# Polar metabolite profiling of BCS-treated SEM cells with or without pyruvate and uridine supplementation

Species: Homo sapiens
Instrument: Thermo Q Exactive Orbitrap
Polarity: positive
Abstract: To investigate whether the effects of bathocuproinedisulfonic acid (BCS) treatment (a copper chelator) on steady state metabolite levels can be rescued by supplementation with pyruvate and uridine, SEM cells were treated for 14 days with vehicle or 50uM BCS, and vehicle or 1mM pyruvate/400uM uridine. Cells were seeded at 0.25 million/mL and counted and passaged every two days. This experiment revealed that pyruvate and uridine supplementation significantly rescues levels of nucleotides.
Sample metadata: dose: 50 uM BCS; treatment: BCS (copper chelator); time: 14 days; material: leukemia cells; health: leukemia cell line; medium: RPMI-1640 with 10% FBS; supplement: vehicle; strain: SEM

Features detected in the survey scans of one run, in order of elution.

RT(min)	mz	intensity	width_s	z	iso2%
0.68	237.195	4.7e5	62	-	-
0.75	238.199	7.1e4	55	-	-
1.04	199.216	4.3e4	39	-	-
1.07	182.190	2.6e5	46	1	-
1.12	211.180	4.6e4	55	-	-
1.69	367.003	8.1e4	6	-	-
1.72	336.324	5.1e5	10	-	-
1.72	339.287	4.5e5	7	-	-
1.72	387.287	3.7e5	8	-	-
1.72	816.568	3.4e5	7	1	-
1.72	575.500	3.2e5	7	-	-
1.72	599.501	2.9e5	9	-	-
1.72	909.539	2.3e5	7	-	-
1.72	864.563	2.2e5	5	1	-
1.72	862.547	2.0e5	5	-	-
1.72	810.520	1.9e5	7	-	-
1.72	860.532	1.8e5	6	-	-
1.72	866.578	1.5e5	6	-	-
1.72	361.272	1.5e5	6	-	-
1.74	603.532	6.1e5	10	1	-
1.74	749.520	5.4e5	9	-	-
1.74	100.509	4.0e5	7	-	-
1.74	87.839	4.0e5	7	-	-
1.74	280.262	3.2e5	7	-	-
1.74	876.550	2.4e5	6	-	-
1.74	930.600	1.8e5	6	-	-
1.74	87.950	1.7e5	6	-	-
1.74	601.516	1.4e5	6	-	-
1.74	179.125	1.4e5	64	-	-
1.74	100.507	1.1e5	6	-	-
1.76	86.950	5.8e5	15	-	-
1.76	691.305	5.7e5	6	-	-
1.76	777.552	4.3e5	7	-	-
1.76	774.533	4.3e5	6	-	-
1.76	637.299	3.5e5	7	-	-
1.76	684.547	3.4e5	6	-	-
1.76	721.500	2.1e5	6	-	-
1.76	655.562	2.1e5	6	-	-
1.79	85.393	6.4e5	10	-	-
1.79	882.594	6.4e5	10	-	-
1.79	884.608	6.2e5	9	-	-
1.79	722.504	5.2e5	10	-	-
1.79	758.211	4.7e5	12	-	-
1.79	371.313	4.6e5	7	-	-
1.79	84.395	4.4e5	6	-	-
1.79	610.178	4.1e5	10	-	-
1.79	672.267	4.0e5	7	-	-
1.79	646.250	4.0e5	7	-	-
1.79	738.501	3.9e5	6	-	-
1.79	85.170	3.5e5	9	-	-
1.79	85.505	3.4e5	6	-	-
1.79	881.582	3.3e5	6	-	-
1.79	443.302	3.3e5	6	-	-
1.79	886.620	3.2e5	9	-	-
1.79	190.049	3.1e5	7	-	-
1.79	80.502	3.0e5	12	-	-
1.79	688.259	2.9e5	6	-	-
1.79	83.616	2.9e5	7	-	-
1.79	429.286	2.8e5	7	-	-
1.79	82.727	2.7e5	15	-	-
1.79	167.033	2.6e5	7	-	-
1.79	890.652	2.5e5	22	-	-
1.79	209.153	1.8e5	6	-	-
1.79	705.285	1.7e5	4	-	-
1.81	279.158	6.4e5	15	-	-
1.81	820.613	6.0e5	13	1	-
1.81	820.578	5.9e5	12	-	-
1.81	738.537	5.7e5	12	-	-
1.81	92.732	4.7e5	7	-	-
1.81	739.540	4.5e5	7	-	-
1.81	89.617	4.3e5	10	-	-
1.81	92.508	3.9e5	9	-	-
1.81	90.289	2.8e5	12	-	-
1.81	760.211	2.8e5	9	-	-
1.81	88.288	2.7e5	10	-	-
1.81	415.271	2.7e5	9	-	-
1.84	87.175	5.9e5	12	-	-
1.84	406.997	5.6e5	7	-	-
1.84	82.951	5.4e5	9	-	-
1.84	778.529	5.2e5	12	1	-
1.84	81.617	4.7e5	12	-	-
1.84	89.840	4.6e5	12	-	-
1.84	818.597	4.2e5	13	-	-
1.84	740.551	3.6e5	9	-	-
1.84	85.398	3.0e5	12	-	-
1.84	462.965	2.7e5	9	-	-
1.84	81.617	2.7e5	10	-	-
1.84	85.841	2.6e5	7	-	-
1.84	85.173	2.5e5	10	-	-
1.84	85.505	2.4e5	9	-	-
1.84	81.729	2.2e5	9	-	-
1.84	87.846	1.9e5	7	-	-
1.86	728.516	6.1e5	9	-	-
1.86	600.465	5.9e5	10	-	-
1.86	468.387	5.8e5	10	-	-
1.86	421.315	5.4e5	7	-	-
1.86	620.430	5.4e5	9	-	-
1.86	865.639	5.4e5	10	-	-
1.86	644.489	5.1e5	6	-	-
1.86	424.361	5.0e5	9	-	-
1.86	392.252	4.9e5	7	-	-
1.86	84.731	4.7e5	12	-	-
1.86	822.629	4.6e5	13	1	-
1.86	742.569	4.5e5	15	1	-
1.86	688.514	4.5e5	10	-	-
1.86	818.562	4.3e5	9	-	-
1.86	84.283	4.3e5	13	-	-
1.86	81.392	4.2e5	12	-	-
1.86	648.623	3.6e5	16	-	-
1.86	692.515	3.5e5	15	-	-
1.86	78.503	3.5e5	9	-	-
1.86	354.335	3.4e5	7	-	-
1.86	488.356	3.4e5	7	-	-
1.86	824.644	3.4e5	19	-	-
1.86	870.985	3.1e5	9	-	-
1.86	86.727	2.9e5	7	-	-
1.86	82.955	2.5e5	9	-	-
1.86	394.350	2.4e5	10	-	-
1.86	190.144	2.0e5	7	-	-
1.89	864.635	6.1e5	15	-	-
1.89	678.498	5.7e5	10	-	-
1.89	502.039	5.5e5	7	-	-
1.89	352.319	4.8e5	13	-	-
1.89	556.438	4.7e5	9	-	-
1.89	303.230	4.1e5	10	-	-
1.89	98.984	4.0e5	12	-	-
1.89	380.335	4.0e5	12	-	-
1.89	728.551	3.8e5	18	-	-
1.89	576.407	3.8e5	6	-	-
1.89	291.252	3.8e5	12	-	-
1.89	482.403	3.5e5	7	-	-
1.89	530.286	3.5e5	9	-	-
1.89	336.309	3.5e5	9	-	-
1.89	764.549	3.4e5	13	-	-
1.89	308.278	3.3e5	10	-	-
1.89	159.064	3.3e5	9	-	-
1.89	733.584	3.2e5	12	-	-
1.89	81.169	3.1e5	9	-	-
1.89	505.410	3.0e5	10	-	-
1.89	664.523	2.7e5	12	-	-
1.89	89.952	2.7e5	13	-	-
1.89	752.511	2.6e5	9	-	-
1.89	449.347	2.6e5	9	-	-
1.89	305.246	2.3e5	12	-	-
1.89	723.507	2.3e5	10	-	-
1.91	388.209	6.2e5	9	-	-
1.91	87.397	6.0e5	16	-	-
1.91	321.241	5.8e5	13	-	-
1.91	205.158	5.4e5	12	-	-
1.91	294.226	4.7e5	9	-	-
1.91	817.643	4.2e5	13	-	-
1.91	438.376	4.0e5	13	-	-
1.91	415.209	3.4e5	6	-	-
1.91	331.000	3.0e5	10	-	-
1.91	842.650	2.9e5	22	-	-
1.91	305.267	2.8e5	10	-	-
1.91	293.173	2.6e5	10	-	-
1.91	237.184	2.5e5	12	-	-
1.93	119.068	6.3e5	10	-	-
1.93	78.285	5.9e5	12	-	-
1.93	319.225	5.4e5	10	-	-
1.93	306.124	5.2e5	9	-	-
1.93	265.179	4.4e5	12	-	-
1.93	162.076	4.3e5	7	-	-
1.93	277.200	4.2e5	9	-	-
1.93	387.191	3.9e5	9	-	-
1.93	354.247	3.8e5	7	-	-
1.93	233.153	2.7e5	9	-	-
1.93	199.169	2.6e5	13	-	-
1.93	169.122	2.5e5	13	-	-
1.93	439.350	1.8e5	6	-	-
1.96	149.010	6.0e5	10	-	-
1.96	106.013	5.0e5	7	-	-
1.96	279.179	5.0e5	7	-	-
1.96	243.182	4.9e5	7	-	-
1.96	296.205	4.4e5	6	-	-
1.96	310.221	4.3e5	7	-	-
1.96	785.642	4.2e5	16	-	-
1.96	424.024	3.3e5	7	-	-
1.96	267.195	3.0e5	18	-	-
1.96	249.184	2.7e5	9	-	-
1.96	353.076	2.6e5	10	-	-
1.96	161.164	2.4e5	105	-	-
1.96	123.116	1.7e5	21	-	-
1.98	384.293	6.4e5	9	-	-
1.98	209.153	5.5e5	12	-	-
1.98	260.164	5.4e5	10	-	-
1.98	117.091	4.3e5	10	-	-
1.98	233.174	4.0e5	6	-	-
1.98	502.291	4.0e5	9	-	-
1.98	729.584	3.4e5	15	-	-
1.98	359.147	3.2e5	7	-	-
1.98	256.226	2.8e5	9	-	-
1.98	367.266	2.6e5	7	-	-
1.98	251.200	2.4e5	10	-	-
1.98	316.210	2.4e5	13	-	-
1.98	242.211	2.0e5	7	-	-
1.98	109.101	1.5e5	18	-	-
1.98	179.142	1.3e5	9	-	-
2.01	280.135	6.5e5	24	-	-
2.01	191.164	6.2e5	7	-	-
2.01	193.158	5.4e5	10	-	-
2.01	211.169	5.3e5	12	-	-
2.01	101.059	5.2e5	9	-	-
2.01	501.113	5.1e5	12	-	-
2.01	123.080	5.0e5	19	-	-
2.01	487.097	4.2e5	12	-	-
2.01	255.158	4.1e5	7	-	-
2.01	278.093	4.0e5	9	-	-
2.01	225.148	3.9e5	10	-	-
2.01	167.106	3.9e5	9	-	-
2.01	370.277	3.8e5	9	-	-
2.01	225.195	3.7e5	15	-	-
2.01	330.335	3.4e5	12	-	-
2.01	175.148	3.1e5	10	-	-
2.01	269.137	2.8e5	7	-	-
2.01	181.122	2.7e5	12	-	-
2.01	185.117	2.7e5	7	-	-
2.01	269.210	2.6e5	10	-	-
2.01	115.075	2.3e5	24	-	-
2.01	197.153	1.9e5	7	-	-
2.01	141.091	1.4e5	24	-	-
2.03	348.063	4.9e5	13	-	-
2.03	221.138	3.5e5	7	-	-
2.03	482.322	3.3e5	10	-	-
2.03	113.059	3.1e5	7	-	-
2.03	517.329	2.6e5	9	-	-
2.03	243.158	2.1e5	12	-	-
2.03	315.226	2.1e5	18	-	-
2.03	280.174	1.9e5	7	-	-
2.03	249.169	1.8e5	7	-	-
2.03	466.326	1.6e5	9	-	-
2.03	267.158	1.4e5	7	-	-
2.06	787.657	6.3e5	30	1	-
2.06	207.158	5.5e5	9	-	-
2.06	200.164	4.0e5	13	-	-
2.06	91.053	3.8e5	9	-	-
2.06	312.237	3.7e5	6	-	-
2.06	153.090	3.1e5	13	-	-
2.06	173.080	3.0e5	12	-	-
2.06	219.122	2.9e5	6	-	-
2.06	508.374	2.7e5	9	-	-
2.06	165.054	2.5e5	10	-	-
2.06	234.133	2.5e5	7	-	-
2.06	171.101	2.4e5	9	-	-
2.06	169.085	2.4e5	21	-	-
2.06	191.143	2.2e5	16	-	-
2.06	321.017	2.1e5	6	-	-
2.06	480.343	1.7e5	7	-	-
2.06	144.138	1.7e5	102	-	-
2.06	946.707	1.6e5	16	-	-
2.06	175.132	1.5e5	12	-	-
2.06	133.101	1.2e5	10	-	-
2.08	114.037	5.0e5	7	-	-
2.08	380.162	4.2e5	9	-	-
2.08	220.133	3.9e5	9	-	-
2.08	652.406	3.7e5	9	1	-
2.08	393.157	3.4e5	6	-	-
2.08	373.059	2.8e5	6	-	-
2.08	288.216	2.6e5	7	-	-
2.08	397.303	2.0e5	7	-	-
2.08	236.149	2.0e5	12	-	-
2.08	974.738	1.6e5	21	-	-
2.08	121.101	1.3e5	13	-	-
2.08	151.111	1.1e5	15	-	-
2.11	473.081	5.8e5	10	1	-
2.11	258.205	5.1e5	13	-	-
2.11	324.163	4.1e5	6	-	-
2.11	241.169	3.7e5	10	-	-
2.11	252.059	3.1e5	7	-	-
2.11	972.725	2.9e5	16	1	-
2.11	211.132	2.9e5	13	-	-
2.11	117.054	2.7e5	7	-	-
2.11	136.112	2.1e5	22	-	-
2.11	285.093	2.1e5	13	-	-
2.11	139.075	1.9e5	15	-	-
2.11	159.065	1.9e5	6	-	-
2.11	150.127	1.9e5	74	-	-
2.11	274.201	1.8e5	9	-	-
2.11	298.184	1.7e5	7	-	-
2.13	815.690	6.1e5	30	1	-
2.13	281.195	4.8e5	7	-	-
2.13	191.127	3.9e5	7	-	-
2.13	230.117	2.4e5	6	-	-
2.13	494.322	2.2e5	6	-	-
2.13	286.200	1.8e5	10	-	-
2.13	210.148	1.5e5	16	-	-
2.13	207.137	1.5e5	10	-	-
2.13	164.106	1.3e5	9	-	-
2.16	183.101	4.5e5	10	-	-
2.16	223.117	3.0e5	6	-	-
2.16	413.020	2.3e5	7	-	-
2.16	371.324	2.2e5	7	-	-
2.16	155.106	2.2e5	24	-	-
2.16	310.109	2.2e5	9	-	-
2.16	270.190	2.1e5	7	-	-
2.16	240.143	2.1e5	16	-	-
2.16	199.169	1.9e5	12	-	-
2.16	254.159	1.8e5	9	-	-
2.16	168.138	1.8e5	16	-	-
2.16	214.143	1.6e5	12	-	-
2.16	230.138	1.4e5	16	-	-
2.18	289.247	5.4e5	7	-	-
2.18	274.273	5.1e5	12	-	-
2.18	294.153	4.9e5	7	-	-
2.18	124.112	3.5e5	6	-	-
2.18	346.154	2.5e5	9	-	-
2.18	247.087	2.4e5	7	-	-
2.18	173.132	2.4e5	9	-	-
2.18	345.284	2.3e5	6	-	-
2.18	120.080	2.3e5	6	-	-
2.18	174.112	2.3e5	7	-	-
2.18	395.993	2.2e5	7	-	-
2.18	146.117	2.1e5	6	-	-
2.18	72.044	1.9e5	9	-	-
2.18	300.288	1.8e5	10	-	-
2.18	299.195	1.7e5	6	-	-
2.18	142.122	1.7e5	28	-	-
2.18	491.038	1.6e5	6	-	-
2.18	150.091	1.3e5	7	-	-
2.18	269.185	1.3e5	6	-	-
2.18	149.117	1.2e5	9	-	-
2.18	237.132	1.2e5	7	-	-
2.18	197.091	1.2e5	6	-	-
2.21	245.174	4.9e5	7	-	-
2.21	138.127	3.6e5	6	-	-
2.21	277.127	3.6e5	6	-	-
2.21	179.091	3.3e5	7	-	-
2.21	227.177	3.1e5	6	-	-
2.21	202.180	3.0e5	15	-	-
2.21	196.117	3.0e5	6	-	-
2.21	238.044	2.6e5	7	-	-
2.21	415.251	2.4e5	6	-	-
2.21	414.297	1.9e5	7	-	-
2.21	83.085	1.6e5	10	-	-
2.21	268.175	1.3e5	7	-	-
2.21	90.091	1.2e5	98	-	-
2.21	197.117	1.2e5	18	-	-
2.23	371.225	5.1e5	6	-	-
2.23	164.073	4.4e5	7	-	-
2.23	517.120	3.0e5	7	-	-
2.23	450.319	2.5e5	9	-	-
2.23	158.096	2.2e5	7	-	-
2.23	267.180	1.9e5	9	-	-
2.23	240.231	1.9e5	6	-	-
2.23	194.117	1.8e5	103	-	-
2.23	200.128	1.5e5	13	-	-
2.23	252.143	1.2e5	12	-	-
2.23	270.102	9.8e4	15	-	-
2.26	223.153	5.0e5	9	-	-
2.26	273.216	2.7e5	6	-	-
2.26	253.104	2.5e5	102	-	-
2.26	165.102	2.1e5	7	-	-
2.26	156.138	2.0e5	16	-	-
2.26	154.122	1.4e5	15	-	-
2.26	237.195	1.3e5	41	-	-
2.26	123.099	1.3e5	15	-	-
2.28	516.007	6.0e5	7	-	-
2.28	251.175	4.2e5	7	-	-
2.28	219.112	3.8e5	7	-	-
2.28	165.112	3.1e5	6	-	-
2.28	202.086	2.8e5	7	-	-
2.28	253.164	2.0e5	10	-	-
2.28	421.333	1.8e5	164	-	-
2.28	149.132	1.8e5	9	-	-
2.28	532.438	1.8e5	117	-	-
2.28	155.117	1.6e5	6	-	-
2.28	215.127	1.3e5	15	-	-
2.28	213.148	1.3e5	7	-	-
2.28	153.102	1.3e5	13	-	-
2.28	536.164	1.2e5	66	-	-
2.28	313.174	8.5e4	89	-	-
2.31	260.185	5.6e5	9	-	-
2.31	233.124	5.0e5	6	-	-
2.31	179.127	4.8e5	10	-	-
2.31	313.966	4.5e5	6	-	-
2.31	265.164	3.9e5	4	-	-
2.31	156.080	3.9e5	9	-	-
2.31	451.061	3.6e5	7	-	-
2.31	219.056	3.2e5	4	-	-
2.31	357.236	2.9e5	7	-	-
2.31	186.112	2.8e5	7	-	-
2.31	209.138	2.2e5	13	-	-
2.31	298.163	2.1e5	10	-	-
2.31	518.003	2.0e5	6	-	-
2.31	152.107	1.8e5	12	-	-
2.31	227.211	1.4e5	22	-	-
2.31	185.128	1.4e5	102	-	-
2.31	274.164	1.1e5	9	-	-
2.31	151.075	1.1e5	9	-	-
2.31	113.107	1.0e5	90	-	-
2.33	310.247	5.6e5	6	-	-
2.33	174.148	5.3e5	6	-	-
2.33	367.003	4.9e5	4	-	-
2.33	325.101	4.8e5	4	-	-
2.33	167.106	4.7e5	9	-	-
2.33	170.153	4.4e5	6	-	-
2.33	262.150	4.0e5	6	-	-
2.33	485.082	3.0e5	6	-	-
2.33	246.169	2.7e5	6	-	-
